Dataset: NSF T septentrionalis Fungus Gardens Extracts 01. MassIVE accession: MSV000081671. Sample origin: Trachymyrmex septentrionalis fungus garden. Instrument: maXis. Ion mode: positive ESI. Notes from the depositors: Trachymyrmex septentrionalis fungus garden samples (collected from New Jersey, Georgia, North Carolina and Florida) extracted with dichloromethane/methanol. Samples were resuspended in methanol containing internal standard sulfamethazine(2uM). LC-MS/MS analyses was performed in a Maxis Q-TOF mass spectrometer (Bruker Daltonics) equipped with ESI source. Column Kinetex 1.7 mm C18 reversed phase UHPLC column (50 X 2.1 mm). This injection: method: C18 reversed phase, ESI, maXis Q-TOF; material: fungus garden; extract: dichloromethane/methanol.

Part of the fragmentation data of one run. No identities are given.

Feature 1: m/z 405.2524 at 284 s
169.105 79
175.111 86
180.982 84
192.106 73
197.098 137
199.153 89
201.121 77
213.095 135
213.125 89
214.121 999
215.126 285
220.131 73
224.157 120
237.164 69
244.137 79
245.147 179
247.169 84
264.154 117
269.191 67
276.124 81
284.972 104
287.092 135
287.126 87
291.192 99
305.230 108
313.998 85
325.126 81
327.231 73
333.234 73
351.240 101
352.141 105
357.154 82
365.162 73
367.309 74
369.236 406
377.159 83

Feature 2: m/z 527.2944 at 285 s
187.146 111
201.122 106
226.951 127
235.139 112
239.175 114
261.159 133
263.042 130
272.073 114
276.087 123
301.099 105
307.198 105
317.083 140
324.174 156
325.189 127
361.209 158
388.146 155
395.230 156
397.255 162
403.219 114
417.330 117
429.028 143
448.035 126
448.985 132
449.692 118
460.248 114
466.386 108
472.232 180
483.195 183
495.216 141
496.285 114
507.229 115
511.238 127
511.312 106
525.221 164
525.321 203
527.298 999

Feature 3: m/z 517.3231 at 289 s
175.149 141
187.151 315
189.127 201
201.164 519
203.106 184
203.145 214
203.180 348
209.137 141
211.104 133
211.147 179
213.126 257
213.164 217
217.122 149
233.157 133
235.162 140
239.167 143
239.198 170
247.133 141
248.095 181
249.154 208
265.149 152
267.166 147
287.083 143
305.148 153
338.057 141
339.263 226
391.262 193
413.237 152
464.281 999
465.284 218
469.267 142
470.301 152
481.291 285
483.302 143
499.299 496
514.308 170

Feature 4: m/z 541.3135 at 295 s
184.123 164
185.139 225
188.131 152
215.176 142
218.158 122
221.041 169
266.145 144
279.104 138
289.142 136
290.112 135
296.126 166
311.109 189
316.980 167
325.142 130
349.159 203
354.118 160
365.195 136
405.210 199
406.242 124
407.297 142
413.250 153
450.216 144
457.268 214
463.259 135
479.212 139
479.309 771
480.315 361
497.317 177
499.489 128
523.310 195
523.880 127
524.288 135
538.268 203
538.341 150
539.315 375
541.307 999

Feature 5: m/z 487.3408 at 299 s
187.149 514
197.132 270
199.152 348
200.152 263
201.161 173
203.142 253
204.153 188
209.135 207
211.028 183
211.116 183
216.110 200
217.088 173
218.122 183
219.170 166
225.088 178
239.186 181
240.152 176
247.130 241
249.147 227
251.171 224
255.217 188
257.155 173
293.188 176
299.179 173
319.177 175
331.197 207
363.278 207
407.245 175
423.323 239
451.281 268
451.324 188
455.277 175
467.267 268
469.325 217
485.291 278
487.347 999

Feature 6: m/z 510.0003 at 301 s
203.143 932
209.146 673
211.077 832
217.118 686
229.168 599
247.176 579
253.148 559
267.048 539
271.167 526
275.162 693
277.136 573
323.203 579
331.190 559
335.198 599
338.229 559
350.259 593
383.276 646
385.272 526
404.484 892
411.219 686
424.985 526
427.210 546
429.258 766
430.288 993
433.267 619
437.299 999
451.268 526
453.242 852
471.301 859
475.346 673
491.249 706
493.257 579
493.296 546
499.241 553
499.485 553
508.343 559

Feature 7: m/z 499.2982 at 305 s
175.111 214
184.172 175
187.107 160
189.132 293
189.163 311
203.137 326
205.118 157
207.062 153
213.153 200
219.134 457
231.140 151
241.160 155
248.171 166
251.173 176
255.212 212
262.025 171
266.148 169
270.169 169
301.175 149
310.116 151
329.251 189
336.291 148
350.224 164
355.157 216
367.115 155
393.244 149
394.243 151
403.269 149
455.321 153
456.273 175
457.337 167
459.318 164
483.298 218
484.330 225
497.295 396
499.292 999

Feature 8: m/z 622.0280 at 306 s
184.078 103
205.160 121
209.118 126
243.141 94
283.146 105
324.988 95
329.983 94
337.104 216
342.961 90
349.222 104
365.237 93
369.174 114
371.004 99
373.962 126
387.203 105
407.200 124
411.320 100
441.333 93
460.175 104
487.209 131
495.329 133
496.341 107
511.118 126
520.215 123
529.249 127
540.014 157
546.269 113
557.359 99
558.011 114
558.115 122
559.304 99
560.301 147
573.285 110
579.338 91
619.267 105
622.031 999

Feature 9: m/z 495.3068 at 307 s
173.133 66
197.133 68
213.164 81
215.107 141
216.138 72
217.118 78
217.979 71
225.168 92
227.184 64
237.167 78
265.191 64
290.176 72
299.206 117
313.170 71
317.244 66
352.225 67
365.209 73
369.207 84
374.186 64
379.095 87
385.193 65
394.126 99
395.296 129
400.268 75
402.173 103
405.240 76
407.186 83
413.934 66
420.167 65
429.246 140
437.265 999
438.269 213
447.314 79
459.312 70
467.249 78
495.304 770

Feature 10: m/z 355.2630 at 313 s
175.140 135
176.150 90
188.157 86
201.098 131
201.169 363
208.131 149
210.140 58
213.161 93
223.156 82
225.141 142
229.159 128
230.164 93
231.026 110
238.174 117
239.184 61
240.182 75
241.158 193
243.061 101
253.186 79
254.145 214
255.171 58
257.191 208
275.058 70
279.128 84
289.144 127
291.206 103
295.279 75
296.064 89
304.217 208
309.260 94
319.246 280
324.055 80
337.252 235
338.253 189
339.224 86
355.266 999

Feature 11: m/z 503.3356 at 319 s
179.102 460
185.141 457
187.147 439
189.161 603
199.145 596
201.163 524
204.166 439
211.039 385
215.148 489
217.157 571
225.128 478
231.132 453
233.153 460
249.153 535
251.226 410
256.941 403
285.058 410
314.181 585
387.293 425
403.295 482
404.314 414
405.005 403
405.315 678
411.283 999
412.157 403
421.305 742
439.316 446
449.302 681
455.327 539
457.298 785
457.333 589
469.321 425
475.266 450
485.286 582
501.276 492
501.315 414

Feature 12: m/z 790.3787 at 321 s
197.113 66
211.096 69
221.079 66
267.124 494
268.126 121
270.274 80
279.240 77
281.100 104
319.222 69
346.110 67
359.084 67
369.169 75
387.179 999
387.257 72
388.183 211
404.287 60
409.161 941
409.224 80
410.170 218
418.188 80
432.891 59
480.322 109
487.247 68
490.159 63
510.361 59
541.905 59
564.338 65
567.336 67
572.278 62
613.202 77
622.604 61
626.325 59
655.211 59
677.812 68
691.288 67
750.457 67

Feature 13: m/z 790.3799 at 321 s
170.106 149
177.130 171
201.161 154
219.103 127
223.114 202
241.084 231
266.142 131
267.126 594
295.136 173
297.054 134
299.120 163
300.111 142
301.086 159
368.090 137
368.245 158
385.226 153
387.178 999
403.244 154
409.164 872
410.159 181
453.075 142
455.693 137
475.043 142
532.141 132
532.819 134
549.280 132
550.315 197
560.717 154
564.143 134
582.055 205
635.204 165
667.417 137
670.356 131
673.300 209
694.444 159
706.293 165

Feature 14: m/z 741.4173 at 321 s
258.128 93
275.199 119
276.193 55
279.240 80
303.138 95
303.179 68
320.257 83
353.302 66
355.254 128
362.162 67
371.085 64
383.211 63
401.014 72
409.160 999
410.161 660
411.169 106
438.031 80
442.939 114
493.170 57
505.322 86
516.260 58
533.298 73
547.291 75
549.213 62
551.654 72
558.346 75
599.487 60
600.486 64
634.429 59
675.318 57
688.412 64
704.983 68
710.168 72
719.127 105
722.388 54
725.352 57

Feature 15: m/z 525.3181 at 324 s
184.073 94
194.091 70
199.142 85
203.146 71
225.097 66
227.145 85
228.058 69
245.072 66
258.138 106
260.965 66
263.035 72
268.124 70
279.158 70
283.020 73
288.210 88
297.229 124
322.116 76
337.171 68
338.166 66
345.211 85
373.089 79
397.279 67
412.231 77
419.458 95
441.014 76
451.197 78
451.292 98
457.283 66
463.240 74
480.791 96
492.301 78
507.282 88
507.327 85
523.293 263
523.339 109
525.319 999

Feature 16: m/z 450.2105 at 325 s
166.130 151
172.122 127
177.123 192
188.144 278
201.123 178
206.149 204
209.116 286
227.107 146
240.159 169
245.027 140
265.122 116
285.177 124
287.159 159
310.189 145
311.173 161
323.119 130
330.167 382
335.151 121
337.118 148
337.230 185
338.267 121
342.161 140
344.740 111
345.126 113
347.237 110
350.203 118
361.253 251
362.035 200
373.239 159
389.168 115
390.186 999
391.198 172
415.313 116
416.201 124
448.234 132
450.209 380

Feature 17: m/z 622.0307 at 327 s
209.010 115
232.130 120
240.105 161
292.070 112
296.264 98
311.943 140
312.136 84
322.674 101
331.206 103
335.178 79
343.193 84
351.185 115
357.094 116
365.235 89
369.097 82
381.241 98
390.147 79
414.966 90
433.218 95
449.264 123
453.337 105
455.985 86
475.985 194
483.279 82
494.662 117
498.259 82
515.700 91
531.310 101
540.003 125
541.259 85
547.220 125
561.265 99
568.120 120
577.273 88
605.250 86
622.032 999

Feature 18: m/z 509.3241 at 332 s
191.110 111
194.167 128
198.052 124
199.160 131
202.175 124
203.070 119
218.115 109
225.165 172
241.151 150
269.229 120
279.154 113
310.094 153
311.271 120
317.991 131
331.259 125
335.228 114
338.223 124
351.277 127
358.420 111
380.129 122
395.248 152
403.322 124
406.286 170
409.284 139
413.299 150
424.290 152
430.302 227
444.351 160
457.307 141
479.234 139
490.327 113
491.259 113
495.130 120
507.239 133
507.297 228
509.320 999

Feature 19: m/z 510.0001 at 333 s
173.097 260
233.186 295
236.149 324
272.105 240
275.196 311
284.173 243
302.204 240
311.241 295
327.182 334
337.246 480
340.972 324
343.230 243
355.259 334
373.196 266
376.037 266
399.289 250
405.235 243
408.263 367
409.304 253
416.062 305
416.227 247
422.149 311
424.342 260
428.222 256
432.207 295
433.273 266
435.234 321
437.328 256
440.184 285
471.307 380
475.266 269
477.305 337
478.250 298
489.313 247
507.295 999
508.295 318

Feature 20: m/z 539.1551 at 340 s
184.071 251
203.105 201
207.174 180
214.165 219
215.157 144
219.143 163
225.213 190
249.152 169
275.199 169
290.155 155
295.207 163
324.259 148
329.205 180
329.245 209
344.023 176
355.035 199
358.185 153
359.148 234
363.249 196
364.660 203
385.313 184
390.255 157
401.309 165
416.212 481
417.215 173
422.927 153
476.227 999
477.247 188
495.356 150
513.277 182
519.224 209
520.292 150
520.589 155
523.311 215
536.228 153
537.256 276

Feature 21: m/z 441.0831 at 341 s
175.155 170
186.097 117
191.119 121
211.111 150
223.158 151
231.175 165
255.185 184
262.205 133
283.167 119
284.172 126
287.157 141
316.119 129
324.240 174
325.003 189
326.005 150
332.017 135
334.215 185
337.218 136
339.235 153
341.248 121
343.006 131
349.043 123
361.021 999
362.021 214
378.029 153
379.034 570
380.029 208
381.047 140
394.293 174
395.235 128
396.335 124
397.055 121
413.228 180
425.265 153
439.262 228
439.304 116

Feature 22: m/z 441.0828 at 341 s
183.077 150
189.145 150
200.092 158
213.128 150
217.179 178
231.073 136
239.126 148
255.207 148
262.930 164
263.028 191
268.169 199
269.151 148
269.182 136
271.074 136
271.168 160
271.866 235
282.120 190
287.208 140
313.229 174
319.089 152
326.009 138
331.018 160
343.017 472
349.027 182
350.031 205
355.258 156
361.024 999
362.018 168
362.048 170
371.254 176
379.036 484
400.004 154
404.286 174
405.313 191
422.301 174
432.137 146

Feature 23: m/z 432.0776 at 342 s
177.129 126
185.130 143
190.165 178
199.121 165
204.952 123
215.101 180
217.162 125
219.181 156
225.159 141
231.147 136
241.121 173
243.084 136
243.141 175
243.171 130
251.194 163
263.169 150
289.032 136
291.056 193
291.089 128
319.241 135
331.012 166
337.196 160
343.010 289
360.018 165
361.021 688
362.020 180
363.045 133
369.245 145
378.257 118
379.033 999
380.039 223
385.246 136
389.266 221
395.264 176
399.328 191
403.168 170

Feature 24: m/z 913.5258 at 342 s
227.109 74
273.188 110
288.164 76
289.155 90
390.052 80
421.317 81
425.337 958
425.413 70
426.337 248
435.303 75
437.335 999
437.471 70
438.341 331
443.359 169
495.223 87
525.353 79
549.932 116
555.037 77
565.333 99
571.411 114
572.401 190
589.417 932
590.432 210
598.207 85
599.228 74
628.361 90
652.001 76
679.276 74
721.449 79
737.427 89
737.729 82
752.371 72
775.283 90
831.333 90
833.141 74
882.176 86

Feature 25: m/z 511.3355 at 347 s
187.073 141
191.114 154
193.120 110
197.139 101
201.130 124
213.119 123
213.163 160
233.120 113
235.170 109
256.178 112
264.997 126
275.089 107
300.076 135
317.201 115
328.191 110
330.177 115
331.002 138
334.254 106
335.178 129
337.249 205
342.281 115
355.273 171
356.663 123
365.298 110
367.230 143
367.260 101
369.205 154
423.281 115
424.256 112
425.242 141
433.213 115
469.302 205
473.326 222
509.309 339
509.357 113
511.338 999

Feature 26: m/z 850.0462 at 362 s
232.110 134
247.211 104
285.159 140
330.095 135
337.102 126
343.657 118
349.243 112
389.039 98
391.175 113
410.347 114
419.124 110
443.141 114
459.277 107
460.250 104
463.254 137
467.292 116
487.126 101
492.059 104
513.379 121
515.146 112
517.148 130
524.364 110
529.282 113
537.278 119
577.319 98
587.905 107
651.448 96
675.286 110
691.854 108
693.996 101
740.848 127
776.420 101
779.474 95
808.000 999
809.018 412
850.044 139

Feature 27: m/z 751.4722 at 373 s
207.138 47
209.113 50
213.159 52
229.194 48
261.256 54
291.263 59
305.182 50
332.257 53
381.257 50
408.311 132
419.322 48
425.339 999
426.340 191
437.336 283
438.340 186
443.376 70
452.169 60
455.222 49
465.049 49
472.306 49
571.437 50
573.405 48
575.423 54
588.399 48
589.423 73
590.421 83
621.286 52
634.314 47
648.308 90
649.316 52
652.283 47
711.957 95
732.352 50
748.346 73
749.252 50
749.346 50

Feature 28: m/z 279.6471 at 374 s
181.023 303
182.025 145
184.072 999
185.073 153
189.084 217
192.960 182
209.119 208
217.165 136
228.976 202
233.066 149
240.097 662
241.108 157
241.206 136
244.023 149
250.123 186
257.108 140
258.040 87
276.823 60

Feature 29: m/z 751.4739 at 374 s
192.072 142
227.111 210
277.138 128
280.274 151
355.254 175
356.130 192
407.323 130
412.230 157
422.317 157
425.337 999
426.303 166
426.339 331
427.241 144
437.334 326
438.333 255
457.705 142
460.077 139
517.226 146
536.392 137
539.826 223
564.330 150
568.282 144
576.765 142
589.420 160
600.784 185
628.308 171
636.331 151
648.326 201
655.372 150
669.396 153
671.024 166
705.400 176
712.003 162
714.405 137
716.358 135
731.102 150

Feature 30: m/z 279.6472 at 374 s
181.034 119
184.070 291
198.136 40
215.112 85
217.163 172
219.193 76
224.103 181
228.980 233
239.097 73
240.099 999
240.948 80
241.006 96
241.109 238
255.001 139
256.132 80
257.045 88
257.106 139
258.115 112
260.179 102
273.113 92
277.211 111
